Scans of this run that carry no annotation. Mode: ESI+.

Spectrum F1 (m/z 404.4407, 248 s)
<peaks>
143.1792,279
147.1302,1008
156.0574,205
161.1937,403
165.1480,607
171.2087,2842
179.1481,341
189.1493,1141
207.2057,9999
225.0589,229
239.2111,276
261.1794,308
351.2109,367
368.1663,210
386.2279,234
</peaks>

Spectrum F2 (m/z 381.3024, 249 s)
<peaks>
129.0913,1344
135.1125,1012
151.1831,1100
171.1860,1409
173.1940,1426
175.1945,1949
181.1549,7592
187.1418,3005
197.1310,5356
199.1774,1288
201.1499,1677
215.1653,9232
217.1327,1124
225.1965,4543
229.1800,1924
233.1617,1335
243.1629,9999
261.1844,7787
275.1714,5829
293.2092,2252
331.1446,2195
363.2884,3117
</peaks>

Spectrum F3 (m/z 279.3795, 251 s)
<peaks>
120.0915,325
149.1168,9999
189.1729,404
197.1484,526
201.1545,1531
204.8104,401
205.1079,6020
217.1808,293
219.1077,5766
223.1774,610
261.2104,1550
</peaks>

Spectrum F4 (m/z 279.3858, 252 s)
<peaks>
149.1210,9999
167.0859,222
179.0891,249
191.1485,317
201.0866,616
205.1514,5512
219.1177,8588
220.0856,410
243.1785,341
251.1166,234
261.1836,1268
</peaks>

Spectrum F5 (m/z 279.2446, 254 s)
<peaks>
149.1059,9999
175.1174,366
201.1530,1234
205.1660,4006
219.1521,7187
223.1840,292
261.1861,1505
</peaks>

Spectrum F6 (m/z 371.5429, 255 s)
<peaks>
129.1697,9999
147.1431,5161
191.2239,1115
209.2462,810
223.2106,245
241.2250,2189
259.2228,3598
265.1796,285
289.1482,223
353.0578,826
353.2772,407
355.1190,1110
362.1482,289
</peaks>

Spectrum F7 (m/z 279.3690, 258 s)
<peaks>
116.0543,378
149.1277,9999
179.0233,269
191.2418,365
201.1741,1520
205.1615,5307
215.2208,384
218.1479,206
219.1668,4865
223.2705,647
243.1693,399
261.1141,364
</peaks>

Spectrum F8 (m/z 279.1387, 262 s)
<peaks>
145.1792,243
149.1408,9999
191.1485,300
201.1520,1117
205.1516,3903
215.1481,313
217.1257,327
219.1218,5986
232.1750,796
251.2420,374
</peaks>

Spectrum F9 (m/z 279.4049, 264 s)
<peaks>
149.0985,9999
163.1169,482
167.1081,343
191.2120,310
201.1380,1307
205.1372,5307
219.1672,5434
223.1588,464
233.2320,654
243.1486,304
261.1202,643
</peaks>

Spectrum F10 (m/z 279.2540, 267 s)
<peaks>
149.1176,9999
167.0519,723
190.2106,213
191.0782,475
201.1278,608
204.2185,462
204.9162,2065
205.1678,2968
219.1420,8188
223.0916,782
232.0843,247
233.1062,349
236.9920,569
243.1972,599
261.1381,1249
</peaks>

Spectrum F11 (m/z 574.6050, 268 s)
<peaks>
163.1208,369
193.1481,282
197.2105,265
199.1199,273
209.1191,459
217.1136,1069
223.1448,961
227.1891,299
233.1795,297
241.1867,1960
245.2310,1294
259.1194,3679
263.1883,5898
277.0980,1878
295.1553,9999
303.2110,626
324.0858,281
325.1094,1218
394.2346,305
395.2017,1472
443.1795,237
457.2022,867
</peaks>

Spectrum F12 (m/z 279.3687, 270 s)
<peaks>
149.1251,9999
167.0910,283
191.1427,274
201.0567,892
205.1212,5356
215.2419,293
219.1110,5336
223.0318,352
261.1450,550
</peaks>

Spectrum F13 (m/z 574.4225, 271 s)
<peaks>
193.0855,352
199.1033,586
205.2105,205
215.1082,222
217.1385,327
241.0737,1256
244.7734,295
245.1921,276
259.1421,3188
263.2559,2719
276.8651,265
277.1556,1428
295.1461,9999
325.1267,1000
346.1795,216
394.8919,664
395.2090,1355
414.3672,224
524.3049,265
556.1182,238
557.2831,767
</peaks>

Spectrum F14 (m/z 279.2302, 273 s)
<peaks>
149.1052,9999
201.1356,996
204.8616,840
205.1318,2573
219.1672,4523
236.1795,347
261.1436,1046
</peaks>

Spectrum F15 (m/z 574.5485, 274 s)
<peaks>
181.0388,769
197.1588,335
199.0687,390
209.2222,427
217.1141,1158
241.1552,1907
245.2844,837
258.7423,518
259.1465,7738
263.2177,5283
271.2420,399
273.2731,396
277.1976,2064
290.1490,370
295.1700,9999
325.0969,651
341.3046,627
394.9829,1744
395.2741,1296
456.9524,457
457.2843,818
557.3990,326
</peaks>

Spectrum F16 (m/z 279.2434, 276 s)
<peaks>
149.1387,9999
199.2107,262
201.1447,1185
205.1515,4755
219.1348,6362
220.2427,392
221.1793,453
233.1171,404
243.2103,204
261.1564,483
</peaks>

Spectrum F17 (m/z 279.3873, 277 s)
<peaks>
149.1197,9999
189.1278,214
201.0911,1099
205.1465,5859
209.1793,246
215.1794,400
217.1729,740
219.1294,3537
223.7420,408
231.1796,392
243.2546,1032
261.1986,2851
</peaks>

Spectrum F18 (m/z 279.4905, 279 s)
<peaks>
149.1140,9042
193.0546,370
201.1412,1192
203.1169,431
205.0818,3791
205.1647,535
219.1150,9999
223.1906,313
224.1479,333
233.1243,218
235.1481,314
243.1793,224
261.1954,557
</peaks>

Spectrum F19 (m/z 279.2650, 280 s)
<peaks>
149.1127,9999
173.1169,202
193.0546,379
199.2103,317
201.0837,705
205.1490,4572
219.1282,7353
223.0884,1260
261.1986,2361
</peaks>

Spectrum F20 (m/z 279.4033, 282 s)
<peaks>
125.1479,245
149.1287,9999
165.1482,275
166.2107,256
173.2193,269
201.1182,1645
205.1382,6708
219.1103,6093
222.9989,224
238.0856,363
243.2270,236
261.1766,854
</peaks>

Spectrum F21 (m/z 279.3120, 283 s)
<peaks>
149.1120,9999
167.2006,303
187.2107,262
191.1751,478
201.1812,1316
205.1431,4624
215.2116,342
219.1227,6943
233.2002,380
261.2403,1387
</peaks>

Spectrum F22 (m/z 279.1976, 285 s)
<peaks>
149.1192,8344
168.0542,261
201.1175,659
205.1033,5292
215.2420,359
217.2417,208
219.1567,9999
223.2084,476
233.1728,468
261.2031,2015
</peaks>

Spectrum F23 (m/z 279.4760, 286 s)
<peaks>
149.1275,9999
167.0857,303
201.1589,2065
205.1130,4477
219.1386,8564
223.0764,514
224.2109,575
243.1851,632
247.1172,490
</peaks>

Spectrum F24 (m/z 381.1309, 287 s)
<peaks>
131.1613,749
145.1745,850
161.1826,729
173.2124,682
179.2088,743
181.1446,1615
187.2239,842
197.0860,2361
199.1301,922
201.1527,1028
205.1890,1857
215.1998,4077
225.1890,3071
243.1627,5727
247.2448,1307
261.1794,9999
275.2766,947
279.0933,1211
334.2595,823
362.2083,1964
362.4053,895
363.2845,1316
</peaks>

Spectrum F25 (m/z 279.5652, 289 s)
<peaks>
149.1044,9999
159.1165,215
171.0858,211
191.0864,545
201.1911,1194
205.1306,6088
206.1795,265
217.1481,237
219.1174,9589
223.1441,721
233.1238,511
243.1496,651
261.1303,1293
</peaks>

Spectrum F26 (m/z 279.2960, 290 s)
<peaks>
149.1079,9999
181.0625,263
201.1415,1407
204.9724,2344
205.1619,824
219.1092,7563
221.0561,737
223.2787,950
243.1175,587
261.2000,559
</peaks>

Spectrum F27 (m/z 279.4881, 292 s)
<peaks>
121.1171,254
149.1054,9999
167.1486,424
175.0858,382
189.9296,424
191.2109,310
201.0875,1192
201.2570,333
205.1205,6098
215.2729,294
219.1375,7768
223.1764,646
237.2108,417
251.2419,446
261.1864,1471
</peaks>

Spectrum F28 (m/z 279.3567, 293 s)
<peaks>
149.1353,7524
159.1479,202
187.2417,210
201.1328,1747
205.1570,3503
219.1172,9999
231.2733,217
235.0656,283
243.1274,870
261.2657,566
</peaks>

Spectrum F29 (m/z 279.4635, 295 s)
<peaks>
149.1293,9999
191.0273,213
201.1352,1394
205.1528,4431
207.2104,215
219.1362,7865
223.1481,399
247.2421,256
261.1729,927
</peaks>

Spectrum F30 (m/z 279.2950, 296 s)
<peaks>
149.1389,9999
187.1744,228
191.1048,349
201.1190,662
205.1206,3366
219.0941,7655
243.2762,247
260.2729,231
261.2908,402
</peaks>

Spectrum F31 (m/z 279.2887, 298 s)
<peaks>
149.1184,9999
171.0859,293
201.1133,761
205.1018,3867
215.0296,412
219.1359,8720
232.2107,239
233.2054,471
252.2107,258
261.1684,926
</peaks>

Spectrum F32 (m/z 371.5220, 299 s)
<peaks>
131.1302,1490
133.1482,289
139.1793,298
147.1559,9999
167.0245,310
173.2109,570
191.1164,896
192.0875,415
193.1788,280
199.2103,363
209.2528,1908
241.0262,857
241.2381,1499
258.7106,314
259.2351,5288
261.2664,262
323.0547,364
325.1752,846
327.0902,292
353.2172,2387
354.2420,843
355.2020,1647
</peaks>

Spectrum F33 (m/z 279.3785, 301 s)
<peaks>
149.1202,8866
171.1171,244
191.1084,428
201.0765,1175
205.1715,6113
215.1445,943
219.1383,9999
223.0639,460
243.2668,619
251.1483,237
</peaks>

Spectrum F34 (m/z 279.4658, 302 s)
<peaks>
141.1483,237
149.1880,9999
177.1787,213
201.1487,2671
204.0851,256
205.1313,4182
219.1134,7797
220.2418,323
223.0842,1001
229.1788,254
233.1470,566
243.1480,516
262.2731,322
</peaks>

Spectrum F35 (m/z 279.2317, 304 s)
<peaks>
135.1482,482
149.1310,9999
191.1484,281
197.0859,305
201.0861,1030
205.1500,6049
214.9944,391
217.1482,324
219.1445,7367
232.9922,377
261.0857,505
</peaks>

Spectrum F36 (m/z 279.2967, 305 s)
<peaks>
125.1480,297
149.1086,8925
159.1483,277
167.1071,242
191.2420,315
199.2418,268
201.1052,1161
205.1003,6049
218.2029,641
219.1103,9999
231.0594,348
233.2202,676
</peaks>

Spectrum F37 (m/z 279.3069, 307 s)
<peaks>
149.1239,9999
172.0859,461
191.2354,315
193.2417,245
201.1115,1759
205.1082,6640
215.2340,297
219.1135,5722
233.2038,273
261.1838,578
</peaks>

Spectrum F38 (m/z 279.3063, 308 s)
<peaks>
149.1047,9999
167.0541,303
191.1170,358
201.1422,1615
205.1515,3193
219.1406,7128
223.0859,251
236.1479,202
243.1671,310
261.2299,590
</peaks>

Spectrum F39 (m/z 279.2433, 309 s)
<peaks>
149.1084,6972
159.1633,238
201.1831,2019
205.1284,2386
205.2438,390
215.2058,323
219.1343,9999
223.0668,759
231.2322,538
243.1039,243
260.1171,233
261.1599,318
</peaks>

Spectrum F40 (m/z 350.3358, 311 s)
<peaks>
105.1322,1033
118.1484,1212
127.0870,1492
144.1194,897
155.1167,995
177.1170,2199
189.1668,7734
197.1481,1172
217.2422,1070
233.1807,1058
260.1483,1658
261.2546,2019
262.1792,1857
272.1486,2362
279.2139,7011
297.1884,7797
300.1484,1385
309.3048,1110
313.9904,929
315.2902,6718
331.1174,1224
333.2364,9999
</peaks>

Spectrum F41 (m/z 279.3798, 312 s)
<peaks>
149.1093,9999
154.1171,355
201.0815,560
205.0599,3076
205.2415,1294
219.1344,3269
223.1224,235
243.2570,793
251.2107,216
261.1757,591
</peaks>

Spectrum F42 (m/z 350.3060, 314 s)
<peaks>
137.1821,2544
145.1001,536
157.1476,463
171.1897,445
211.2100,325
214.9918,940
219.2418,1337
221.1652,544
231.1484,828
233.2608,1644
239.0856,530
243.1464,1335
247.1170,370
261.2751,2719
262.2232,2324
279.1551,6391
291.2103,478
297.1849,806
304.0856,391
315.2256,9999
332.1911,826
333.3297,739
</peaks>

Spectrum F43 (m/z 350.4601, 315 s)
<peaks>
118.9605,1081
137.1725,1803
145.1764,1008
153.1950,9999
153.9293,605
179.0855,494
185.1482,638
199.2418,1100
203.1029,1323
213.1483,522
221.1222,1203
231.2109,530
238.8707,537
244.1445,580
257.2421,485
262.1716,2101
279.2161,2749
288.2108,659
297.2386,3076
305.0233,900
315.2313,5068
332.2089,1026
</peaks>

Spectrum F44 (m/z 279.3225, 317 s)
<peaks>
149.1369,9999
171.1795,376
175.1171,272
183.1794,310
191.1155,485
197.1484,298
201.1713,1266
205.0509,2420
205.2610,735
217.1481,959
219.1473,9125
243.1318,737
260.0858,859
261.1749,782
</peaks>

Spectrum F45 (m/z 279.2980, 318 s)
<peaks>
137.0547,214
149.1210,9633
175.2105,235
189.2101,590
201.1967,1166
205.1597,5214
219.1514,9999
223.2363,893
231.2423,226
233.1789,215
237.1481,334
243.1179,412
250.2729,271
251.1480,273
261.2322,648
</peaks>

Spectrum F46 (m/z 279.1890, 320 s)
<peaks>
149.1480,9999
167.1171,714
187.1793,293
195.2415,292
201.1761,930
203.2415,227
205.1420,3484
215.1225,646
219.1438,3935
223.1779,229
234.1799,352
243.0294,617
</peaks>

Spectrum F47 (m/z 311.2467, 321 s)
<peaks>
175.1961,474
187.1373,762
189.2180,462
197.1731,783
199.1201,531
201.2166,509
205.2030,522
207.0383,651
215.1720,1263
217.1560,2428
219.1689,835
221.1482,795
225.0149,367
229.2358,1059
233.2094,2390
239.1761,661
243.2122,2549
251.1108,449
261.1632,9999
275.2717,2705
279.1875,757
293.2240,2988
</peaks>

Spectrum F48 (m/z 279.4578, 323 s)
<peaks>
142.0544,220
149.1047,9999
175.1800,206
191.0422,988
201.1458,2014
205.1334,5434
219.1142,4853
243.1544,226
261.2999,213
269.7107,264
</peaks>

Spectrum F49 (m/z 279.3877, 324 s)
<peaks>
149.1660,9999
150.0892,231
161.1612,306
163.1789,214
173.1272,384
175.1846,994
187.1877,263
197.2409,472
201.1417,1070
205.1433,7446
219.1589,9560
223.0546,363
233.1172,272
270.0856,630
</peaks>

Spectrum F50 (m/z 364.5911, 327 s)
<peaks>
145.1484,239
149.1775,1295
167.2124,9999
230.2425,259
257.2422,232
281.1793,278
293.2111,242
305.2374,303
311.2225,1584
328.1169,399
328.6808,207
329.1883,9862
338.9952,291
347.2252,931
</peaks>

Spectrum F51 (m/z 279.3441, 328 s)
<peaks>
149.1602,9999
201.1458,2174
205.1428,3047
215.0233,417
219.0761,4770
223.2374,322
233.1307,467
</peaks>

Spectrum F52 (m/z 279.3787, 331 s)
<peaks>
149.0910,9999
173.1028,202
201.1529,1224
205.1183,3632
219.1100,8886
223.1651,823
243.0235,432
261.2108,296
</peaks>

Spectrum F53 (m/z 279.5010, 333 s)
<peaks>
149.1151,9999
150.0556,213
163.1169,216
201.1654,569
205.0938,5073
209.1483,316
219.1489,8651
251.2733,310
</peaks>

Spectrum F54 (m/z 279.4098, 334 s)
<peaks>
149.0899,6767
167.1526,293
201.1826,2512
204.7584,861
205.1708,3950
219.0952,9999
222.9606,357
223.2460,344
237.1171,313
255.9296,309
261.3213,216
</peaks>

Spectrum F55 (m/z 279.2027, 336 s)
<peaks>
149.1409,9999
201.0797,782
205.1551,3330
207.1796,217
214.2421,239
219.1415,8129
251.1150,413
261.2520,603
</peaks>

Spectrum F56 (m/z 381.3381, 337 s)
<peaks>
159.2061,1417
163.1600,751
169.1335,1450
179.1489,1328
181.1827,1566
187.2169,1943
193.1023,857
197.1576,3816
199.1583,2192
201.1017,1402
215.1588,4460
217.1508,779
225.1286,1401
233.1936,1165
243.1994,9999
247.1779,1256
261.1771,6196
275.1873,3144
279.1249,814
293.2097,818
339.0858,748
363.1991,892
</peaks>

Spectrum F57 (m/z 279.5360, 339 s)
<peaks>
149.1137,9999
173.1891,526
201.1365,849
205.1254,4333
207.1171,284
219.1459,8783
223.0569,220
243.1793,330
261.2345,949
</peaks>

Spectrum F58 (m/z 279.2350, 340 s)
<peaks>
145.1482,450
149.0917,9989
172.9919,513
175.2104,419
201.1033,214
205.1383,4558
207.1173,331
215.1347,434
217.1484,311
219.1617,9999
223.2681,437
260.2867,412
261.1796,289
</peaks>

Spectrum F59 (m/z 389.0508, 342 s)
<peaks>
136.9938,501
169.1747,1256
183.1751,936
191.0954,948
205.2109,336
209.2042,2126
225.1480,296
227.2339,9999
229.1796,547
248.2419,612
259.2108,279
281.2247,1001
283.2420,367
311.2280,988
327.1173,349
329.1391,482
353.1479,601
356.2734,583
357.2419,317
369.2108,449
370.3854,749
371.3684,2710
</peaks>

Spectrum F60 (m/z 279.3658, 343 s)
<peaks>
149.1072,9999
157.1171,313
201.1083,2170
205.1617,5834
209.2105,201
219.1418,7460
223.1011,640
261.2760,218
</peaks>

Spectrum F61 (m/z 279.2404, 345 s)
<peaks>
149.1178,9999
173.0853,247
175.1169,336
191.1166,309
201.0859,330
205.1465,4099
219.1565,4372
231.1795,224
251.0568,281
260.1481,204
261.2899,348
263.1794,534
</peaks>

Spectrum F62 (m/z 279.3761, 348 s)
<peaks>
123.0230,256
149.0836,9999
201.0567,639
205.1099,3549
219.1370,6332
220.2169,294
243.1523,679
261.1413,201
</peaks>

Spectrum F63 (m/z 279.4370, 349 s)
<peaks>
149.1160,9408
201.1236,1907
205.0967,3286
205.2589,334
219.1521,9999
243.2040,514
261.1223,486
</peaks>

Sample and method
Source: Chlosyne lacinia
Preparation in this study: Freeze-dried samples extracted with MeOH:H2O 7:3 with hydrocortisone internal standard; C18 column, water/acetonitrile with 0.1% formic acid gradient; Bruker amaZon SL ion trap, positive mode.
Method: positive mode, ion trap
Extract: methanol:water 7:3
Material: feces
Dataset: C.lacinia e T. diversifolia
